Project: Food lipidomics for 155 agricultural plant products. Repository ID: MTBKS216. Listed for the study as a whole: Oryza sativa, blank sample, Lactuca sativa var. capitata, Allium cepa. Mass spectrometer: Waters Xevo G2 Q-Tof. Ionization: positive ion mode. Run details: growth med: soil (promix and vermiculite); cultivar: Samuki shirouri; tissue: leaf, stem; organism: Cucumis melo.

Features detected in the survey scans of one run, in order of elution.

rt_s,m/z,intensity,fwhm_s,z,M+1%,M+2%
4,118.093,3.6e2,2,-,-,-
5,190.957,5.2e2,3,-,-,-
5,128.106,3.4e2,2,-,-,-
5,170.129,6.6e2,4,-,-,-
5,155.976,3.4e2,2,-,-,-
6,391.284,3.6e2,4,-,-,-
6,190.961,3.5e2,2,-,-,-
7,155.115,5.9e2,2,-,-,-
7,177.048,4.7e2,2,-,-,-
8,155.104,4.2e2,2,-,-,-
8,188.960,5.4e2,2,-,-,-
8,114.091,3.7e2,3,-,-,-
9,171.146,7.0e2,2,-,-,-
9,196.997,4.0e2,4,-,-,-
9,185.157,3.8e2,2,-,-,-
9,199.170,3.6e2,3,-,-,-
10,188.958,5.6e2,20,-,-,-
11,169.132,4.8e2,2,-,-,-
11,170.122,3.7e2,3,-,-,-
12,188.955,7.2e2,3,-,-,-
12,170.132,5.3e2,2,-,-,-
13,171.143,6.7e2,7,-,-,-
14,134.083,6.2e2,3,-,-,-
14,409.110,8.3e2,6,-,-,-
14,497.151,6.1e2,5,-,-,-
14,360.131,4.9e2,7,-,-,-
14,170.065,4.7e2,4,-,-,-
14,203.114,3.4e2,5,-,-,-
16,184.077,1.5e3,6,-,-,-
16,104.107,1.5e3,6,-,-,-
16,118.084,9.6e2,5,-,-,-
16,369.114,8.1e2,6,-,-,-
16,165.053,7.7e2,8,-,-,-
16,203.116,6.7e2,3,-,-,-
16,180.087,6.1e2,5,-,-,-
16,127.038,5.5e2,5,-,-,-
17,207.138,1.4e3,7,-,-,-
17,339.106,1.3e3,7,-,-,-
17,235.078,1.2e3,6,-,-,-
17,225.074,1.2e3,6,-,-,-
17,184.083,1.0e3,5,-,-,-
17,138.055,7.8e2,5,-,-,-
17,420.187,6.5e2,5,-,-,-
17,550.240,4.5e2,8,-,-,-
17,608.224,4.3e2,7,-,-,-
17,147.044,4.3e2,8,-,-,-
17,143.033,3.9e2,4,-,-,-
17,587.161,3.8e2,7,-,-,-
18,379.100,1.4e3,6,-,-,-
18,223.133,1.3e3,7,-,-,-
18,247.043,9.1e2,6,-,-,-
18,615.130,8.3e2,6,-,-,-
18,629.146,7.0e2,4,-,-,-
18,141.094,4.9e2,6,-,-,-
19,305.169,1.5e3,7,-,-,-
19,197.115,1.5e3,5,-,-,-
19,415.097,1.1e3,6,1,18,-
19,134.081,8.7e2,4,-,-,-
19,580.240,6.8e2,8,-,-,-
19,231.159,4.1e2,9,-,-,-
20,298.097,8.3e2,4,-,-,-
20,171.153,4.6e2,7,-,-,-
20,183.103,4.3e2,5,-,-,-
20,211.132,3.5e2,8,-,-,-
20,295.106,3.5e2,5,-,-,-
21,549.236,1.5e3,3,-,-,-
21,165.102,1.4e3,5,-,-,-
21,229.140,9.4e2,6,-,-,-
21,200.069,8.9e2,5,-,-,-
21,208.133,5.6e2,8,-,-,-
21,481.173,5.3e2,8,-,-,-
21,191.142,4.3e2,5,-,-,-
21,225.145,1.5e3,7,-,-,-
21,229.145,1.2e3,6,-,-,-
21,155.105,6.6e2,10,-,-,-
21,383.100,3.6e2,5,-,-,-
22,247.060,8.8e2,1,-,-,-
22,566.226,4.4e2,2,-,-,-
22,139.108,3.3e2,2,-,-,-
22,171.150,1.0e3,11,-,-,-
22,276.198,5.6e2,1,-,-,-
22,155.973,4.8e2,2,-,-,-
23,226.150,4.2e2,2,-,-,-
23,167.104,6.5e2,1,-,-,-
23,267.184,5.2e2,4,-,-,-
24,209.152,4.8e2,2,-,-,-
24,269.202,1.1e3,2,-,-,-
24,207.165,3.8e2,3,-,-,-
24,287.088,6.3e2,3,-,-,-
24,499.300,4.1e2,4,-,-,-
25,171.148,1.0e3,2,-,-,-
25,291.195,6.6e2,4,-,-,-
25,144.984,3.9e2,3,-,-,-
25,149.024,3.5e2,1,-,-,-
25,170.130,7.4e2,5,-,-,-
25,275.201,5.2e2,5,-,-,-
25,283.185,4.1e2,2,-,-,-
25,170.127,5.1e2,3,-,-,-
25,289.185,4.0e2,1,-,-,-
25,247.059,3.4e2,2,-,-,-
